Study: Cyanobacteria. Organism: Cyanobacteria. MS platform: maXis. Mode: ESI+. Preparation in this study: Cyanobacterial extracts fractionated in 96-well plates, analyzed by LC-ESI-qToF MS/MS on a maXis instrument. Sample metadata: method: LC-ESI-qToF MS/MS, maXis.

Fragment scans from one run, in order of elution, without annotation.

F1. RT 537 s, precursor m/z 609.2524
550.260	100
551.262	65
477.231	46
463.217	30
552.260	28
404.904	27
478.245	26
464.213	26
606.392	26
437.214	23
450.242	23
522.267	23
435.218	23
607.402	22

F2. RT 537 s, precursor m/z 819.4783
816.499	100
592.495	57
817.507	56
815.495	54
712.443	51
437.188	49
261.100	45
313.265	42
148.110	42
163.126	42
200.958	42
568.445	41
414.775	40
155.111	39

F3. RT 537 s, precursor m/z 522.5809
192.779	100
386.246	96
111.045	90
298.342	83
520.775	83
247.211	81
258.137	77
476.111	77
273.220	75
519.260	75
251.021	73
411.172	71
202.105	69
503.312	69

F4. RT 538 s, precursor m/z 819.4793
815.530	100
226.955	95
362.924	90
816.532	89
105.063	85
815.490	84
633.405	78
430.894	74
184.073	67
706.321	67
131.048	66
389.221	66
804.470	63
223.114	62

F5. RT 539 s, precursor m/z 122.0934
122.097	100
106.066	24
107.073	15
103.956	6
108.078	6
46.033	5

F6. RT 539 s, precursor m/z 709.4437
264.170	100
371.154	83
707.454	81
298.869	79
377.210	76
423.220	76
265.969	74
353.210	74
668.402	74
383.240	72
439.076	72
705.489	71
603.421	69
692.458	67

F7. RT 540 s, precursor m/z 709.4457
668.420	100
667.423	77
226.952	74
371.169	58
706.517	55
536.429	53
296.959	47
360.016	47
439.309	46
502.888	45
685.609	45
451.312	44
534.412	44
707.454	43

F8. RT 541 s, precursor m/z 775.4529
772.491	100
771.483	60
226.960	42
773.484	41
186.033	34
236.037	29
674.244	28
156.074	27
419.784	27
749.225	27
200.115	26
580.758	25
497.307	24
567.873	24

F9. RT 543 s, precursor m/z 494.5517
492.550	100
158.967	73
439.694	71
463.781	65
291.239	54
463.198	54
472.250	54
335.875	53
273.141	52
288.927	52
310.867	52
130.082	49
199.053	48
211.234	48

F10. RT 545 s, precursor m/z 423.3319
421.230	100
274.125	93
288.925	82
420.284	75
325.869	71
143.072	68
244.306	68
381.151	66
203.926	65
226.948	65
268.963	59
364.171	59
384.254	59
421.319	59

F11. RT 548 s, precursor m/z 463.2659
429.049	100
179.978	78
109.101	72
292.179	72
445.369	64
207.138	62
399.213	62
445.037	56
308.897	55
393.255	55

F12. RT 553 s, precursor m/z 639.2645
536.277	100
552.274	98
507.270	62
535.272	57
621.280	54
503.247	53
465.230	47
579.261	35
488.225	33
453.229	31
508.284	29
452.220	28
407.220	27
480.255	27

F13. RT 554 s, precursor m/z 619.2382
500.219	100
617.453	83
515.230	65
501.225	61
535.388	57
517.258	55
177.112	54
259.918	53
274.145	52
298.112	49
363.289	48
526.250	47
604.218	47
398.856	46

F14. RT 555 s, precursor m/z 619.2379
226.952	100
617.240	88
559.234	75
313.269	72
528.209	58
500.212	55
604.431	54
576.262	52
516.253	50
560.229	49
501.224	46
606.254	46
158.974	44
473.239	44

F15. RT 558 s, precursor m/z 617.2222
558.224	100
526.192	71
498.195	55
514.227	55
313.279	54
364.293	54
557.218	52
525.185	52
404.322	41
133.087	40
615.334	39
226.953	38
514.322	38
559.223	37

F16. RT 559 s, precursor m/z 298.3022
256.263	100
257.266	31
265.024	7
155.036	6
195.967	5
215.095	5
198.118	5
256.106	5
187.161	4
258.270	4

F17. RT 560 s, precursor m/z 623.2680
545.254	100
546.257	73
606.274	68
573.247	44
605.270	44
158.968	34
226.948	33
621.422	32
547.260	32
475.223	31
430.913	30
574.239	28
553.234	24
350.946	23

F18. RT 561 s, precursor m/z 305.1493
303.103	100
303.143	52
172.097	47
303.195	37
78.931	36
256.107	35
216.918	34
303.264	31

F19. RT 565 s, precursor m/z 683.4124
226.950	100
681.423	84
621.501	60
158.959	55
593.843	51
216.924	50
325.058	49
510.414	49
541.387	49
510.176	47
547.135	47
526.821	45
568.028	45
663.497	45

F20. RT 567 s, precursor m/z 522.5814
111.049	100
184.888	68
505.317	61
320.860	58
223.122	56
306.917	54
244.084	52
370.313	52
520.997	50
270.307	48
517.224	48
519.449	48
107.075	47
520.586	47

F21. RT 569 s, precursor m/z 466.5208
463.306	100
429.222	50
464.779	50
226.952	47
464.302	45
189.004	43
419.220	42
158.966	41
265.962	41
301.167	41
429.160	40
463.268	40
463.801	40
198.875	38

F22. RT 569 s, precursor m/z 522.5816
388.848	100
520.582	84
280.201	78
438.153	64
309.195	59
320.862	55
336.914	55
456.275	55
283.261	54
520.421	54
279.904	52
518.430	52
455.268	50
220.940	46

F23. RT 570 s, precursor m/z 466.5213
463.292	100
464.279	83
463.784	58
238.787	55
425.228	53
226.947	50
402.831	47
364.717	46
265.971	44
401.965	43
464.229	43
305.152	42
449.111	39
463.372	39

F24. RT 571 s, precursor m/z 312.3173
310.309	100
228.840	29
175.018	26
147.116	21
152.849	19
275.164	19
133.095	18
93.870	18
293.120	17
310.214	17
310.132	14
270.283	14

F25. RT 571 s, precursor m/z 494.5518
226.951	100
492.546	45
135.003	40
131.050	34
362.931	34
491.296	33
254.282	31
167.069	29
385.183	29
176.932	28
158.964	27
429.161	27
349.773	27
455.313	27

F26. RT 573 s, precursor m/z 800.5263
624.514	100
625.518	43
180.086	18
430.922	18
265.962	18
243.995	11
205.152	11
734.698	11
798.714	11
226.951	11
320.859	11
157.013	11
342.307	10
514.190	10

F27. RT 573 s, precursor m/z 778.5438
602.537	100
282.277	68
603.539	49
584.530	41
264.269	29
585.534	25
300.291	22
604.539	19
760.555	17
283.284	16
326.269	16
252.266	14
330.307	11
297.299	11

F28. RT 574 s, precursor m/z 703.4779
226.953	100
430.915	55
362.922	44
145.108	34
176.007	34
569.338	33
566.897	31
314.986	30
498.892	30
306.901	29
498.925	29
271.083	28
431.911	28
363.932	27

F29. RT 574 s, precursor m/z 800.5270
624.516	100
625.516	49
340.277	14
626.526	12
797.525	12
362.925	9
796.557	9
667.514	8
696.529	8
253.020	8
782.550	7
712.399	7
357.159	7
363.297	7

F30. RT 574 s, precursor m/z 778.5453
602.533	100
282.280	60
603.537	54
566.510	50
584.527	48
300.290	45
264.270	34
283.283	32
265.250	21
585.526	19
548.498	18
760.572	18
252.266	13
536.502	11

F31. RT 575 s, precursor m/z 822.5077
226.949	100
392.911	78
311.235	71
313.260	71
346.920	69
157.105	68
462.045	68
627.243	67
537.327	65
596.313	65
318.204	64
411.275	64
645.800	64
289.928	62

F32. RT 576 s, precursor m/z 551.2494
492.249	100
493.254	59
519.239	52
433.229	46
463.215	41
517.188	32
547.358	29
536.240	28
434.232	27
501.227	27
479.249	27
520.239	27
491.242	25
502.231	25

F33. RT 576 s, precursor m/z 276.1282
251.117	100
246.124	26
260.122	16
252.120	11
202.098	11
230.111	10
236.094	10
209.107	9
239.117	8
215.089	7
208.100	7
223.101	6
214.105	6
237.100	5

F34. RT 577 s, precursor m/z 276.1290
251.117	100
260.122	35
246.124	28
209.105	14
230.111	13
247.132	11
216.111	10
237.104	10
252.121	9
239.117	9
216.091	8
229.085	7
217.101	7
231.116	6

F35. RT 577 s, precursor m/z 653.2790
566.289	100
567.294	69
551.260	65
565.278	54
479.241	46
621.271	30
568.290	28
480.248	27
507.278	27
537.250	27
552.271	23
506.257	20
533.253	20
561.247	18

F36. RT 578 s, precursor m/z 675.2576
588.267	100
587.261	96
565.277	65
584.237	58
585.238	49
566.284	47
601.236	43
672.397	42
136.117	39
573.238	37
226.941	36
589.277	33
514.229	32
600.224	32

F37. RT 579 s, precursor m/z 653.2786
566.287	100
479.247	58
565.277	50
567.291	41
507.274	31
551.261	28
562.263	24
593.266	23
621.273	19
537.248	19
506.269	18
568.292	18
552.270	18
480.246	17

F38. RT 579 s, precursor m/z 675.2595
588.264	100
587.261	92
584.244	78
565.275	73
643.262	62
589.272	51
573.248	47
529.258	44
288.179	38
319.196	36
247.213	35
227.965	34
148.049	32
623.456	32

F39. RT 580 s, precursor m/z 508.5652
226.953	100
471.112	80
325.872	73
370.736	55
256.263	54
312.349	54
505.329	50
506.558	50
506.464	49
286.337	48
443.800	44
165.094	43
172.120	43
254.285	43

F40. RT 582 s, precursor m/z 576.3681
573.464	100
408.158	77
573.336	76
514.301	66
573.306	65
573.909	64
134.107	61
226.953	60
303.115	60
441.895	60
437.192	59
573.238	59
320.865	58
443.871	58

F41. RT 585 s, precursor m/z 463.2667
373.223	100
226.953	93
227.196	83
450.492	79
127.145	74
199.100	70
337.167	70
128.976	69
252.881	66
242.277	64
210.997	63
255.156	60
330.256	60
416.780	57

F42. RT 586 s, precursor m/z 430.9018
226.952	100
429.322	31
429.173	27
228.958	11
422.754	11
158.964	10
389.755	10
428.282	9
418.281	9
265.139	9
310.278	9
312.300	8
227.954	8
361.230	8

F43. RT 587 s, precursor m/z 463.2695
289.834	100
448.838	95
138.972	91
226.953	91
439.101	91
322.194	89
229.238	85
359.201	85
448.876	85
186.091	80
257.955	78
461.347	78
209.154	76
297.110	73

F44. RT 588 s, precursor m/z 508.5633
226.953	100
358.271	74
505.320	70
455.398	69
185.893	64
469.801	62
476.798	61
166.088	59
455.491	58
236.996	49
257.272	49
306.898	48
441.152	47
505.286	47

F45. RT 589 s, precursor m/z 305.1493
303.107	100
111.083	68
258.918	61
302.132	59
303.199	59
239.010	57
234.996	55
262.304	54
132.946	53
303.074	53
216.842	50
303.136	50

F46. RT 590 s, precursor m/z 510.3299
508.578	100
507.321	25
270.974	11
499.861	10
493.276	10
508.392	9
254.136	8
491.434	8
508.329	8
456.794	8
256.288	8
506.048	7
238.898	7
287.143	7

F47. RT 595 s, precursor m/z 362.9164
226.951	100
158.965	23
361.145	20
360.321	17
361.104	17
227.954	12
320.861	10
324.228	9
361.245	9
228.960	7
294.942	7
297.098	6
322.278	6
280.867	6

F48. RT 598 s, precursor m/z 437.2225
196.137	100
422.757	91
252.176	83
399.264	81
387.216	80
215.084	78
228.996	76
434.285	75
435.211	73
269.132	70
345.321	66
410.820	66
335.265	64
158.964	63

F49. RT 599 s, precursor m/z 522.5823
520.578	100
388.849	58
264.265	48
283.191	36
503.305	36
320.861	35
452.284	35
321.211	33
397.223	32
437.921	32
486.585	31
184.887	31
227.962	30
504.460	30

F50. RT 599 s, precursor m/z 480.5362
441.287	100
308.726	81
343.128	75
355.938	75
477.281	75
450.445	73
256.910	71
461.293	71
419.229	70
185.157	68
256.301	65
105.073	64
443.825	64
478.522	59

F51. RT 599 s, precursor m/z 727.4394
226.956	100
725.454	77
566.936	74
140.039	64
388.898	63
323.828	59
254.879	54
284.908	54
214.958	53
563.700	53
184.879	51
331.892	51
390.843	51
567.244	51

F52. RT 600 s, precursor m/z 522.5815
271.317	100
270.319	87
455.761	79
265.277	71
385.897	71
520.586	71
147.075	68
111.047	65
219.909	62
177.162	60
220.937	58
242.275	58
313.278	57
184.892	56

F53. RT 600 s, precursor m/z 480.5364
307.140	100
284.333	77
444.319	76
464.276	74
313.169	69
331.174	66
137.131	64
474.304	63
270.313	61
445.797	61
478.962	60
478.308	57
242.284	54
444.805	54

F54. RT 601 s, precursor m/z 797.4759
795.531	100
320.866	99
592.813	93
306.248	88
654.391	88
226.949	80
343.087	78
511.272	78
377.261	76
469.221	72
637.432	72
200.952	70
217.029	70
315.072	70

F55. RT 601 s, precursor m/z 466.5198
463.773	100
463.289	48
265.958	44
402.799	23
225.995	22
226.944	21
129.986	20
221.224	20
419.228	19
425.285	19
464.255	19
242.278	18
309.202	18
167.087	17

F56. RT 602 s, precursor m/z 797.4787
583.312	100
511.285	46
779.493	42
483.295	38
226.953	36
427.191	25
625.353	25
584.328	24
597.349	24
354.903	23
795.525	23
335.248	23
660.803	23
453.259	22

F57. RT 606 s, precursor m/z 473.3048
417.255	100
361.191	64
305.129	58
249.072	48
362.199	37
418.261	32
471.110	14
470.417	14
306.133	14
471.232	14
470.466	13
242.031	11
441.259	11
363.207	10

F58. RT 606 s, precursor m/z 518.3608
473.317	100
451.378	82
474.320	71
361.194	70
305.131	41
452.378	29
306.135	22
203.917	20
195.038	19
417.253	19
270.318	17
362.197	16
215.131	16
264.260	15

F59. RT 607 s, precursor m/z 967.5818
495.299	100
496.298	32
494.564	24
495.572	19
497.304	11
420.886	8
226.951	8
302.209	7
495.872	6
561.501	6
651.739	6
721.872	6
883.409	6
493.542	5

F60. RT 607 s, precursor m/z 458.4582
388.391	100
379.118	86
177.125	84
261.135	81
184.894	78
441.322	77
165.125	75
137.097	73
377.222	72
289.089	69
451.769	67
123.116	64
288.927	64
346.780	64

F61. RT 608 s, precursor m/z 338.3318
321.317	100
303.302	70
142.124	41
322.318	37
121.098	36
237.220	36
212.200	34
254.252	34
125.129	29
219.204	29
107.088	28
149.134	28
240.227	27
282.282	26

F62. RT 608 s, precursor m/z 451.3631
413.266	100
140.148	82
162.131	76
448.779	74
367.170	65
199.095	57
238.008	56
322.776	56
329.078	56
449.796	51
381.233	50
381.295	49
421.339	49

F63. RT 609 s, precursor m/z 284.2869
161.812	100
111.119	93
133.086	92
218.116	89
268.311	87
202.037	82
152.048	75
267.145	72
127.970	70
240.971	70
243.231	66
269.277	66
282.271	64
209.180	62

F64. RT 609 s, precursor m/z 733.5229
226.950	100
362.924	66
731.437	64
258.124	61
731.497	61
730.455	54
158.965	45
674.648	43
109.103	42
723.895	42
559.277	41
299.268	40
640.342	40
277.172	39

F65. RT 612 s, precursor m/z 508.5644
306.894	100
459.214	95
506.569	92
312.205	72
270.317	71
461.819	68
453.797	67
484.686	66
441.269	65
182.159	63
506.160	63
452.437	62
506.438	62
226.947	61

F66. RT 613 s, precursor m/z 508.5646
256.305	100
437.224	83
448.377	75
222.148	73
245.096	73
445.272	72
506.569	72
358.269	71
505.314	71
496.339	68
308.890	67
257.123	64
506.453	64
291.207	63

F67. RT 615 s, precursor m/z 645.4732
442.872	100
226.959	90
643.367	87
643.527	80
417.088	62
631.642	59
642.412	59
611.941	56
290.284	54
375.109	53
391.311	52
624.514	52
643.559	51
443.355	49

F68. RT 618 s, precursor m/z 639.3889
637.479	100
625.461	93
637.407	93
637.269	79
226.951	76
252.875	76
284.299	75
500.815	75
503.049	75
526.807	71
574.978	71
311.313	69
625.068	69
174.139	63

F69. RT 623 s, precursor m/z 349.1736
347.137	100
318.166	97
268.278	85
318.663	71
133.106	67
160.138	63
203.065	60
143.187	58
279.143	56
218.177	55
284.264	53
226.938	52
347.230	52
279.918	48

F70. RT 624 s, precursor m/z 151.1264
135.104	100
134.098	44
117.073	12
120.081	10
133.080	10
107.071	10
114.923	9
128.958	9
128.141	8
136.117	8
58.937	8
138.977	8

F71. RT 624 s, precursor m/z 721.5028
226.951	100
294.942	98
719.815	97
718.809	80
166.124	68
372.839	64
702.612	60
359.888	59
215.099	57
158.969	50
228.124	50
702.871	50
329.237	49
473.236	49

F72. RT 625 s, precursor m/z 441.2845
438.238	100
439.283	79
306.893	55
439.329	54
301.192	32
410.280	31
95.089	27
181.118	26
371.254	25
419.303	25
439.768	25
305.991	23
373.301	22
248.213	22

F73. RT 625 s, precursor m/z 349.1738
347.178	100
185.041	78
333.319	52
330.148	49
347.130	47
279.193	46

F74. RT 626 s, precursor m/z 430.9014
226.953	100
158.965	18
429.279	18
428.286	17
429.320	10
296.871	10
294.943	9
184.892	8
415.252	8
227.958	7
388.376	6
182.898	6
289.197	6
428.361	6

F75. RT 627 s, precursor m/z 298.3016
184.884	100
296.299	85
217.035	76
158.971	65
207.098	60
252.884	59
279.093	57
129.990	54
131.080	51
155.041	51

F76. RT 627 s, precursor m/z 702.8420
226.951	100
430.909	46
362.927	38
158.965	29
566.888	16
699.408	13
298.314	13
481.244	11
568.036	11
670.471	10
200.949	10
227.959	10
668.452	10
271.079	10

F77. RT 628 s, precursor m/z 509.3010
507.319	100
441.295	27
506.469	23
442.298	22
306.899	16
158.963	15
226.949	14
507.471	13
439.282	11
163.070	10
142.936	10
494.283	10
412.741	10
256.310	9

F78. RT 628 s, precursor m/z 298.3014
177.111	100
90.930	98
146.075	85
211.089	85
296.148	82
283.168	73
228.954	70
116.107	67
160.972	62
251.114	62

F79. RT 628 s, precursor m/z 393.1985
362.186	100
279.025	92
228.954	89
352.140	89
281.942	87
391.322	83
127.037	81
372.699	81
391.236	81
388.885	79
313.168	75
372.181	75
325.071	70
272.137	68

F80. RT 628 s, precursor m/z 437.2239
435.312	100
213.830	91
252.871	91
257.094	83
215.139	77
233.092	75
369.865	75
434.755	75
435.205	75
303.894	72
351.121	72
434.258	72
320.865	64

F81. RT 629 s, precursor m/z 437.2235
184.889	100
435.142	45
435.267	45
230.079	31
252.877	31
352.839	31
371.161	31
253.879	28
411.837	28
303.184	27
313.267	27
315.149	24
434.287	24
320.869	23

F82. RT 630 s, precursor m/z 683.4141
613.335	100
476.687	81
263.158	70
681.457	65
614.333	63
664.444	63
679.601	63
412.301	59
680.432	59
362.938	58
679.462	58
522.247	57
265.955	56
492.374	56

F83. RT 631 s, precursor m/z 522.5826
270.317	100
520.581	51
207.838	48
396.435	43
184.887	42
520.328	38
138.977	38
320.863	36
342.207	35
182.121	32
142.939	31
385.910	30
388.934	30
449.217	30

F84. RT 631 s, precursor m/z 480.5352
441.298	100
442.301	24
477.753	9
336.130	8
166.098	8
428.456	8
373.716	8
446.282	8
254.898	8
378.130	7
226.953	7
242.278	7
284.327	7
228.278	7

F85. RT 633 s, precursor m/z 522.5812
520.581	100
158.962	77
519.556	57
441.292	55
489.272	53
443.382	52
270.317	49
337.135	48
518.544	48
133.088	47
265.161	44
442.326	44
485.791	44
456.387	43

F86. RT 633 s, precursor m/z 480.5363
441.300	100
442.301	29
315.163	6
477.275	6
314.178	6
246.142	5
439.155	5
478.791	5
371.714	5
276.149	5
401.237	5
243.290	4
395.168	4
443.299	4

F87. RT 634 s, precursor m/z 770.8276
226.951	100
634.881	35
430.916	30
362.927	30
702.865	20
441.302	19
498.901	19
158.961	18
294.943	16
768.494	16
354.377	16
767.544	15
636.551	14
371.742	12

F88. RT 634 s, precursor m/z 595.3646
593.402	100
441.296	95
525.289	69
173.084	64
184.895	57
281.319	56
592.458	53
386.372	47
550.703	47
551.315	47
268.295	46
508.816	46
592.729	46
473.133	45

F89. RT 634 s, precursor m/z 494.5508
226.952	100
492.548	60
158.966	50
423.200	39
491.301	39
320.859	34
185.890	31
213.802	31
294.937	30
362.920	30
117.073	28
288.927	28
266.960	26
356.953	26

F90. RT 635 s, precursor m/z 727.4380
441.291	100
725.455	59
320.891	45
486.945	45
725.525	43
664.959	42
311.116	39
184.882	39
280.338	39
475.329	39
227.194	38
282.274	38
654.541	37
417.882	36

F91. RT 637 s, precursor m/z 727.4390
305.173	100
226.950	95
252.888	87
686.437	69
685.425	66
311.218	64
657.366	61
307.333	59
243.945	58
265.148	55
725.141	53
264.934	52
472.240	52
291.221	51
